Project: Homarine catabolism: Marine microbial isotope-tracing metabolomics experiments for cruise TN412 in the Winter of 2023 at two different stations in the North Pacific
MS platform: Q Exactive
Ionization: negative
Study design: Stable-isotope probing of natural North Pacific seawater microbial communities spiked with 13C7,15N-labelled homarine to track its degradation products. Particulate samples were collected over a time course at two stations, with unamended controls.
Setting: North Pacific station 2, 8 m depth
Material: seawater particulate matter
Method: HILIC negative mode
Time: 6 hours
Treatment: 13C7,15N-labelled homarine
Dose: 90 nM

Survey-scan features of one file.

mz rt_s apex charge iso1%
199.170 552 4.5e4 - -
66.009 553 3.7e5 - -
76.987 553 1.6e5 - -
104.024 553 1.0e5 - -
163.896 553 9.3e4 - -
94.004 553 7.6e4 - -
84.027 553 6.7e4 - -
135.030 553 6.6e4 - -
199.073 553 6.1e4 - -
75.993 553 5.6e4 - -
237.089 553 5.4e4 - -
243.100 553 5.3e4 - -
193.073 553 4.7e4 - -
335.017 554 4.8e4 - -
164.898 554 4.6e4 - -
165.894 554 9.0e4 - -
114.019 555 1.4e5 - -
156.056 555 7.9e4 - -
178.062 555 6.5e4 - -
142.040 555 5.9e4 - -
159.030 555 4.7e4 - -
61.017 556 4.0e5 - -
253.093 557 2.5e5 - -
303.681 557 1.1e5 - -
224.875 558 5.9e4 - -
292.846 558 4.9e4 - -
79.029 560 8.3e4 - -
210.059 560 7.8e4 - -
61.001 561 4.9e5 - -
180.841 561 3.9e5 - -
388.639 561 1.4e5 - -
151.025 561 1.2e5 - -
301.683 561 9.0e4 - -
87.008 561 6.9e4 - -
87.044 562 2.8e5 - -
74.024 563 1.4e5 - -
61.027 563 9.5e4 - -
286.731 564 1.8e5 - -
213.074 564 1.6e5 - -
490.548 564 1.0e5 - -
215.010 564 7.5e4 - -
72.008 564 6.8e4 - -
284.733 565 1.7e5 - -
214.081 565 1.6e5 - -
386.642 565 1.3e5 - -
492.545 565 7.1e4 - -
61.036 565 7.9e4 - -
78.930 565 7.6e4 - -
90.970 566 4.8e5 - -
175.062 566 4.5e5 - -
294.689 566 3.1e5 - -
140.965 566 3.0e5 - -
296.688 566 3.0e5 - -
375.605 566 2.8e5 - -
373.607 566 2.4e5 - -
99.019 566 1.7e5 - -
298.686 566 1.3e5 - -
76.990 566 1.1e5 - -
152.046 566 9.4e4 - -
110.024 566 9.0e4 - -
117.091 567 9.2e4 - -
302.683 568 4.2e5 - -
306.678 568 4.0e5 - -
254.882 568 2.6e5 - -
160.842 568 1.8e5 - -
390.638 568 1.1e5 - -
247.806 568 5.5e4 - -
61.001 569 3.3e5 - -
61.115 569 1.7e5 - -
265.922 569 1.3e5 - -
162.840 569 9.7e4 - -
118.910 569 9.6e4 - -
245.808 569 7.9e4 - -
282.735 569 5.9e4 - -
186.078 570 4.8e5 - -
90.009 570 4.2e5 - -
162.067 570 4.1e5 - -
124.051 570 3.9e5 - -
95.024 570 3.9e5 - -
144.056 570 3.7e5 - -
189.078 570 3.7e5 - -
146.071 570 3.7e5 - -
111.055 570 3.6e5 - -
108.019 570 3.5e5 - -
177.078 570 3.3e5 - -
138.066 570 3.2e5 - -
140.965 570 3.0e5 - -
202.073 570 3.0e5 - -
149.046 570 2.9e5 - -
121.040 570 2.9e5 - -
135.067 570 2.9e5 - -
134.071 570 2.7e5 - -
161.046 570 2.7e5 - -
173.083 570 2.5e5 - -
198.078 570 2.5e5 - -
93.008 570 2.4e5 - -
187.062 570 2.3e5 - -
108.056 570 2.2e5 - -
133.040 570 2.0e5 - -
190.073 570 2.0e5 - -
184.062 570 2.0e5 - -
146.035 570 2.0e5 - -
101.060 570 1.8e5 - -
160.051 570 1.8e5 - -
116.024 570 1.8e5 - -
135.055 570 1.8e5 - -
185.083 570 1.8e5 - -
225.089 570 1.5e5 - -
183.067 570 1.4e5 - -
201.078 570 1.4e5 - -
164.082 570 1.3e5 - -
142.040 570 1.2e5 - -
138.030 570 1.1e5 - -
80.902 570 1.1e5 - -
191.093 570 1.1e5 - -
156.056 570 1.1e5 - -
117.020 570 1.0e5 - -
176.082 570 8.0e4 - -
158.844 571 9.3e4 - -
200.823 571 6.2e4 - -
178.844 572 4.3e5 - -
252.884 572 2.7e5 - -
265.738 572 1.7e5 - -
141.001 572 1.0e5 - -
96.008 573 8.8e4 - -
226.054 573 8.4e4 - -
78.905 573 7.9e4 - -
151.051 573 7.2e4 - -
78.931 573 6.6e4 - -
310.675 573 6.0e4 - -
93.033 574 3.7e5 - -
78.881 574 7.7e4 - -
94.913 574 5.9e4 - -
61.017 575 2.7e5 - -
288.789 575 8.6e4 - -
263.924 575 6.6e4 - -
308.676 576 1.8e5 - -
104.024 576 7.7e4 - -
218.896 576 6.8e4 - -
181.842 576 6.3e4 - -
300.685 577 1.7e5 - -
305.680 577 8.4e4 - -
141.922 577 4.1e4 - -
73.028 578 2.4e5 - -
224.875 578 7.2e4 - -
80.954 578 5.8e4 - -
212.018 578 5.8e4 - -
117.091 578 5.4e4 - -
61.001 579 3.0e5 - -
76.987 579 1.1e5 - -
61.004 579 7.0e4 - -
94.004 581 8.2e4 - -
226.873 581 7.8e4 - -
93.045 581 7.1e4 - -
184.007 581 5.0e4 - -
178.062 581 4.7e4 - -
122.071 581 6.3e4 - -
199.074 581 5.6e4 - -
193.073 581 5.1e4 - -
165.894 582 1.1e5 - -
256.236 582 5.6e4 - -
290.848 582 5.1e4 - -
114.055 583 1.2e5 - -
282.085 583 6.1e4 - -
330.841 583 4.6e4 - -
152.046 584 7.5e4 - -
94.040 584 7.2e4 - -
228.089 584 6.8e4 - -
206.046 584 5.2e4 - -
137.071 584 4.5e4 - -
61.027 585 7.5e4 - -
155.036 585 5.8e4 - -
115.039 585 4.4e4 - -
132.019 585 4.1e4 - -
163.896 586 1.3e5 - -
103.998 586 4.4e4 - -
352.895 587 4.4e4 - -
162.959 588 4.2e5 - -
228.932 588 4.0e5 - -
166.957 588 3.5e5 - -
140.965 588 2.2e5 - -
294.904 588 1.8e5 - -
334.897 588 1.7e5 - -
156.942 588 1.2e5 - -
75.993 588 8.8e4 - -
145.983 588 6.1e4 - -
146.054 588 5.6e4 - -
61.005 588 4.4e4 - -
80.964 589 3.8e5 - -
61.036 589 6.3e4 - -
440.861 590 4.7e4 - -
76.003 590 4.4e4 - -
180.958 591 1.6e5 - -
222.915 591 6.9e4 - -
250.921 591 5.4e4 - -
84.044 591 4.9e4 - -
283.637 591 4.3e4 - -
400.868 592 1.0e5 - -
312.902 592 9.7e4 - -
336.889 592 5.9e4 - -
191.093 592 5.8e4 - -
110.024 592 5.1e4 - -
246.930 593 1.3e5 - -
418.867 593 6.3e4 - -
204.089 593 5.5e4 - -
178.062 593 5.2e4 - -
122.071 593 4.6e4 - -
303.903 593 4.5e4 - -
394.851 593 4.3e4 - -
414.163 594 1.4e5 - -
169.051 594 6.4e4 - -
148.112 594 4.7e4 - -
100.985 594 4.3e5 - -
116.928 594 1.2e5 - -
211.912 595 5.9e4 - -
172.957 596 6.8e4 - -
262.728 597 5.4e4 - -
74.993 598 4.5e5 - -
258.733 598 5.7e4 - -
72.008 599 6.0e4 - -
260.731 599 5.5e4 - -
184.062 600 7.9e4 - -
107.043 601 3.5e5 1 7
144.056 601 2.3e5 - -
121.040 601 1.5e5 - -
202.073 601 1.3e5 - -
160.051 601 1.3e5 - -
161.046 601 1.2e5 - -
146.035 601 1.0e5 - -
139.050 601 9.6e4 - -
150.030 601 9.1e4 - -
246.898 601 7.9e4 - -
166.062 601 7.6e4 - -
191.093 601 7.1e4 - -
200.057 601 5.7e4 - -
148.062 601 5.6e4 - -
95.060 601 4.4e4 - -
227.105 601 4.4e4 - -
122.071 601 4.3e4 - -
112.039 601 4.3e4 - -
159.030 601 4.2e4 - -
94.924 602 3.4e5 - -
180.926 602 7.9e4 - -
214.783 603 8.4e4 - -
218.778 603 4.1e4 - -
216.780 604 8.9e4 - -
90.970 605 3.9e5 - -
119.024 605 1.6e5 - -
135.067 605 1.5e5 - -
135.055 605 1.1e5 - -
216.089 605 1.1e5 - -
158.072 605 8.6e4 - -
198.892 605 8.3e4 - -
108.039 605 8.3e4 - -
135.030 605 6.8e4 - -
212.786 605 6.2e4 - -
176.082 605 5.9e4 - -
211.074 605 5.2e4 - -
135.970 605 5.1e4 - -
131.035 606 4.8e5 - -
90.009 606 3.1e5 - -
175.062 606 2.7e5 - -
164.046 606 9.9e4 - -
156.056 606 8.2e4 - -
115.029 606 7.0e4 - -
203.093 606 7.0e4 - -
179.057 606 6.5e4 - -
147.030 606 6.5e4 - -
188.093 606 5.8e4 - -
204.089 606 5.7e4 - -
230.105 606 5.2e4 - -
237.089 606 4.7e4 - -
199.073 606 4.3e4 - -
164.835 607 6.4e4 - -
132.920 607 4.8e4 - -
140.933 607 4.5e4 - -
118.951 607 4.2e4 - -
253.093 608 4.5e5 1 11
201.078 608 8.9e4 - -
119.946 608 7.5e4 - -
335.017 608 6.7e4 - -
152.995 608 5.8e4 - -
289.070 609 3.6e5 - -
170.833 609 3.1e5 - -
168.836 609 2.2e5 - -
291.067 609 1.3e5 - -
333.020 609 6.1e4 - -
180.066 609 5.1e4 - -
134.864 609 4.5e4 - -
61.027 610 5.7e4 - -
172.830 611 1.7e5 - -
93.033 612 2.7e5 - -
61.017 612 2.1e5 - -
258.983 612 4.5e4 - -
182.930 613 1.4e5 - -
217.030 613 9.7e4 - -
184.927 613 7.0e4 - -
61.003 613 6.9e4 - -
228.089 613 6.6e4 - -
186.043 613 6.0e4 - -
169.051 613 6.0e4 - -
211.912 613 5.2e4 - -
260.981 613 4.5e4 - -
195.810 614 4.0e5 - -
197.808 614 3.7e5 - -
162.838 614 2.8e5 - -
74.961 614 2.6e5 - -
199.805 614 2.0e5 - -
174.828 614 8.1e4 - -
61.017 615 4.3e5 - -
119.035 615 5.0e4 - -
132.899 615 4.4e4 - -
215.033 616 2.9e5 - -
136.891 616 2.0e5 - -
187.097 616 1.7e5 - -
159.905 616 1.6e5 - -
209.934 616 4.9e4 - -
136.051 617 4.4e5 1 7
66.009 617 3.3e5 - -
159.067 617 3.2e5 - -
110.035 617 3.2e5 - -
76.987 617 2.2e5 - -
108.019 617 2.1e5 - -
125.035 617 1.6e5 - -
69.008 617 1.5e5 - -
160.062 617 1.1e5 - -
135.894 617 9.2e4 - -
84.008 617 7.9e4 - -
172.841 617 7.5e4 - -
132.867 617 6.7e4 - -
94.004 617 6.5e4 - -
178.062 617 6.0e4 - -
79.029 617 6.0e4 - -
61.036 617 5.8e4 - -
162.842 617 5.4e4 - -
94.040 617 5.3e4 - -
151.050 617 4.9e4 - -
242.104 617 4.1e4 - -
133.051 618 4.8e5 - -
171.067 618 4.4e5 1 12
157.051 618 4.3e5 - -
163.062 618 4.2e5 - -
118.040 618 4.1e5 - -
107.043 618 4.0e5 - -
134.035 618 3.9e5 - -
107.024 618 3.1e5 - -
147.067 618 2.9e5 - -
172.062 618 2.0e5 - -
177.078 618 1.7e5 - -
225.089 618 1.0e5 - -
161.083 618 1.0e5 - -
162.078 618 1.0e5 - -
140.046 618 9.5e4 - -
107.037 618 8.3e4 - -
146.054 618 8.1e4 - -
213.089 618 7.4e4 - -
137.046 618 7.3e4 - -
193.073 618 7.0e4 - -
117.045 618 5.6e4 - -
71.013 618 5.5e4 - -
76.003 618 5.5e4 - -
169.833 618 5.1e4 - -
185.046 618 4.3e4 - -
162.030 618 4.3e4 - -
208.934 619 3.2e5 - -
210.931 619 1.5e5 - -
156.997 619 8.0e4 - -
248.925 619 5.5e4 - -
150.055 619 7.1e4 - -
156.004 619 5.9e4 - -
340.003 619 5.8e4 - -
214.945 619 5.5e4 - -
135.970 619 5.0e4 - -
243.100 619 4.9e4 - -
76.958 620 1.9e5 - -
84.019 620 1.4e5 - -
200.094 620 1.1e5 - -
152.046 620 9.6e4 - -
174.839 620 8.5e4 - -
166.834 620 5.9e4 - -
272.796 620 5.2e4 - -
178.073 620 4.8e4 - -
338.006 621 7.5e4 - -
176.836 621 5.4e4 - -
138.874 622 2.0e5 - -
288.909 622 4.2e4 - -
136.877 623 2.0e5 - -
212.948 623 1.0e5 - -
330.919 623 9.4e4 - -
286.912 623 8.2e4 - -
140.872 623 8.2e4 - -
312.909 623 7.7e4 - -
212.960 623 6.8e4 - -
332.917 623 5.1e4 - -
152.883 624 1.8e5 - -
208.845 624 7.3e4 - -
164.839 624 5.6e4 - -
188.847 624 4.1e4 - -
133.886 625 2.2e5 - -
270.798 625 1.5e5 - -
